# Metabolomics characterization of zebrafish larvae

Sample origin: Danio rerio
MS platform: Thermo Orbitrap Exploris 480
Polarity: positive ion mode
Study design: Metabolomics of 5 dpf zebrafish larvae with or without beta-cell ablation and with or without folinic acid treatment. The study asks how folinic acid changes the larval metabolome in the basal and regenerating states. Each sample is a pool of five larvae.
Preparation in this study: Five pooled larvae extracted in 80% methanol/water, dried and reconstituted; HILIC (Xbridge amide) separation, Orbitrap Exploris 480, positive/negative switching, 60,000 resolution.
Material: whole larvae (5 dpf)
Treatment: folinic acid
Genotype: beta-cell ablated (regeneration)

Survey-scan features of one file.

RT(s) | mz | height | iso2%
356 | 741.591 | 3.7e6 | -
358 | 89.731 | 1.1e6 | -
359 | 794.566 | 1.0e6 | -
360 | 806.569 | 5.5e7 | 16
360 | 832.584 | 6.6e6 | 17
360 | 764.522 | 3.2e6 | -
360 | 758.569 | 2.9e6 | -
360 | 89.620 | 2.0e6 | -
360 | 732.554 | 1.7e6 | 13
360 | 81.045 | 1.6e6 | -
362 | 236.078 | 7.5e6 | -
362 | 296.099 | 2.9e6 | -
362 | 278.088 | 1.1e6 | -
364 | 89.731 | 1.0e6 | -
366 | 89.620 | 1.8e6 | -
366 | 706.539 | 1.1e6 | -
368 | 224.114 | 1.3e6 | -
371 | 214.065 | 9.0e6 | 4
371 | 504.171 | 2.3e6 | 6
371 | 231.170 | 1.9e6 | -
372 | 220.118 | 4.5e7 | 1
372 | 230.145 | 1.3e7 | -
372 | 314.181 | 3.2e6 | 2
372 | 229.142 | 2.0e6 | -
372 | 223.054 | 1.9e6 | -
372 | 242.100 | 1.7e6 | -
372 | 202.107 | 1.3e6 | -
372 | 358.207 | 1.1e6 | -
372 | 319.136 | 1.1e6 | -
372 | 297.154 | 9.8e5 | -
372 | 231.084 | 8.6e5 | -
373 | 209.102 | 1.4e6 | -
373 | 270.155 | 1.4e6 | -
373 | 253.128 | 1.2e6 | -
373 | 348.104 | 4.2e7 | 2
373 | 200.049 | 4.9e6 | 4
373 | 345.079 | 1.3e6 | -
374 | 217.118 | 1.2e6 | -
374 | 371.193 | 1.2e6 | -
374 | 139.050 | 9.8e5 | -
375 | 288.101 | 4.7e7 | 4
375 | 357.177 | 9.7e6 | 2
375 | 407.119 | 1.1e6 | 6
375 | 302.208 | 8.3e5 | -
375 | 268.129 | 3.6e6 | -
376 | 169.075 | 1.4e6 | -
377 | 402.130 | 1.3e7 | 3
377 | 387.260 | 8.3e5 | -
377 | 246.029 | 8.2e5 | -
378 | 217.155 | 1.8e6 | -
378 | 327.337 | 1.8e6 | -
378 | 353.353 | 1.3e6 | -
379 | 212.118 | 4.2e7 | 1
379 | 274.176 | 2.1e6 | -
380 | 204.044 | 9.1e6 | 5
381 | 130.159 | 1.8e6 | -
381 | 246.206 | 1.1e6 | -
382 | 208.108 | 7.9e6 | 1
382 | 254.088 | 3.3e6 | -
383 | 298.166 | 3.3e6 | -
383 | 262.119 | 1.7e6 | -
384 | 228.113 | 5.5e7 | 1
384 | 226.098 | 1.0e6 | 43
385 | 155.154 | 3.5e7 | -
386 | 203.139 | 3.0e6 | -
386 | 230.129 | 1.8e6 | -
386 | 233.150 | 1.7e6 | -
387 | 246.170 | 1.3e7 | 1
388 | 266.139 | 3.1e6 | 1
389 | 284.122 | 3.9e7 | 4
389 | 269.088 | 2.0e6 | -
389 | 291.070 | 1.7e6 | -
389 | 211.069 | 1.4e6 | -
389 | 274.105 | 1.2e6 | -
389 | 146.051 | 1.1e6 | -
389 | 296.087 | 9.6e5 | -
389 | 189.087 | 9.4e5 | -
390 | 301.112 | 9.7e6 | 1
390 | 137.046 | 2.1e6 | -
390 | 283.101 | 2.1e6 | 5
390 | 81.045 | 1.5e6 | -
390 | 299.096 | 1.2e6 | -
390 | 200.049 | 1.1e6 | -
393 | 152.057 | 4.2e7 | -
393 | 288.101 | 2.5e6 | 5
393 | 627.187 | 1.9e6 | 5
393 | 303.106 | 1.9e6 | -
393 | 325.088 | 1.3e6 | -
393 | 190.013 | 1.2e6 | 8
394 | 174.039 | 4.9e6 | -
394 | 118.086 | 9.3e5 | -
395 | 389.128 | 1.8e7 | 4
395 | 270.106 | 5.8e6 | 5
396 | 180.052 | 1.8e6 | -
396 | 504.171 | 1.6e6 | 5
396 | 212.103 | 3.3e6 | -
398 | 282.156 | 8.3e5 | -
399 | 159.092 | 4.4e6 | -
399 | 402.130 | 8.6e5 | -
400 | 205.097 | 3.1e7 | 1
400 | 188.071 | 1.9e7 | -
400 | 138.055 | 1.0e7 | -
400 | 228.080 | 9.9e5 | 5
400 | 196.108 | 1.2e6 | -
400 | 442.183 | 1.0e6 | -
401 | 238.093 | 2.8e7 | 1
401 | 260.075 | 9.6e6 | 1
401 | 120.081 | 5.3e6 | -
402 | 276.049 | 2.0e6 | 7
403 | 232.154 | 5.9e6 | 1
403 | 166.086 | 8.4e7 | -
404 | 120.081 | 5.7e6 | 2
404 | 182.067 | 2.2e6 | 2
405 | 303.112 | 5.8e6 | 4
406 | 244.093 | 2.0e6 | 2
406 | 256.114 | 1.6e6 | -
406 | 256.090 | 9.9e5 | 6
406 | 136.087 | 8.8e5 | -
407 | 319.107 | 1.1e6 | -
407 | 266.075 | 8.5e5 | -
408 | 132.102 | 1.1e8 | -
408 | 86.096 | 1.6e7 | -
408 | 133.105 | 7.2e6 | -
408 | 229.155 | 1.4e6 | -
409 | 270.120 | 8.7e5 | -
411 | 87.044 | 1.5e6 | -
411 | 428.124 | 8.9e5 | -
412 | 383.139 | 2.2e6 | -
413 | 146.118 | 2.0e7 | -
413 | 284.099 | 5.8e6 | 2
413 | 152.057 | 4.9e6 | -
413 | 289.116 | 3.2e6 | 1
413 | 258.109 | 2.0e6 | -
413 | 133.061 | 9.8e5 | -
414 | 86.096 | 1.3e7 | -
414 | 285.145 | 2.2e6 | -
415 | 212.103 | 4.6e6 | -
415 | 188.054 | 8.5e5 | -
416 | 166.072 | 9.5e6 | -
416 | 100.112 | 2.1e6 | -
416 | 177.078 | 1.0e6 | -
417 | 218.139 | 1.1e7 | -
417 | 431.250 | 1.0e6 | -
417 | 160.097 | 1.3e6 | -
417 | 236.043 | 8.9e5 | -
418 | 198.087 | 3.0e8 | -
418 | 220.069 | 3.7e6 | -
418 | 156.077 | 3.7e6 | -
418 | 180.077 | 1.6e6 | -
418 | 152.082 | 1.3e6 | -
418 | 110.071 | 1.3e6 | -
419 | 118.086 | 3.7e7 | -
419 | 199.085 | 3.1e6 | -
419 | 240.109 | 2.5e7 | 1
419 | 262.091 | 2.2e6 | -
419 | 81.045 | 9.8e5 | -
420 | 315.167 | 6.3e6 | -
420 | 254.089 | 5.0e6 | -
420 | 236.078 | 2.1e6 | -
420 | 238.094 | 2.1e6 | -
420 | 165.051 | 1.6e6 | -
421 | 118.086 | 1.6e8 | -
421 | 150.058 | 2.3e7 | 5
421 | 133.032 | 2.0e6 | -
421 | 104.053 | 1.2e6 | -
423 | 235.165 | 7.9e7 | 1
423 | 257.147 | 2.3e6 | -
423 | 352.244 | 1.6e6 | -
423 | 140.068 | 1.4e6 | -
423 | 156.042 | 1.2e6 | -
423 | 118.086 | 1.9e8 | -
423 | 212.092 | 1.1e7 | 1
425 | 144.102 | 1.3e6 | -
425 | 176.139 | 3.3e6 | -
425 | 195.065 | 1.3e6 | -
427 | 182.081 | 2.5e8 | -
427 | 165.055 | 3.4e7 | 1
427 | 147.044 | 4.0e6 | -
427 | 261.145 | 2.9e6 | -
427 | 123.044 | 1.8e6 | -
427 | 198.078 | 1.4e6 | -
427 | 119.049 | 1.2e6 | -
427 | 179.005 | 6.7e6 | -
427 | 136.076 | 4.3e6 | -
427 | 150.077 | 1.2e6 | -
427 | 262.165 | 9.5e5 | -
428 | 307.096 | 4.0e6 | 4
428 | 72.081 | 1.3e6 | -
429 | 182.089 | 1.3e6 | -
429 | 77.091 | 1.1e6 | -
429 | 182.068 | 1.1e6 | -
429 | 557.125 | 1.1e6 | 14
429 | 148.097 | 9.3e5 | -
429 | 126.022 | 2.9e7 | 4
429 | 160.097 | 1.7e6 | -
429 | 143.048 | 1.1e6 | -
430 | 251.037 | 2.5e6 | 10
430 | 796.172 | 1.1e6 | -
430 | 239.106 | 8.3e5 | -
431 | 72.081 | 6.6e6 | -
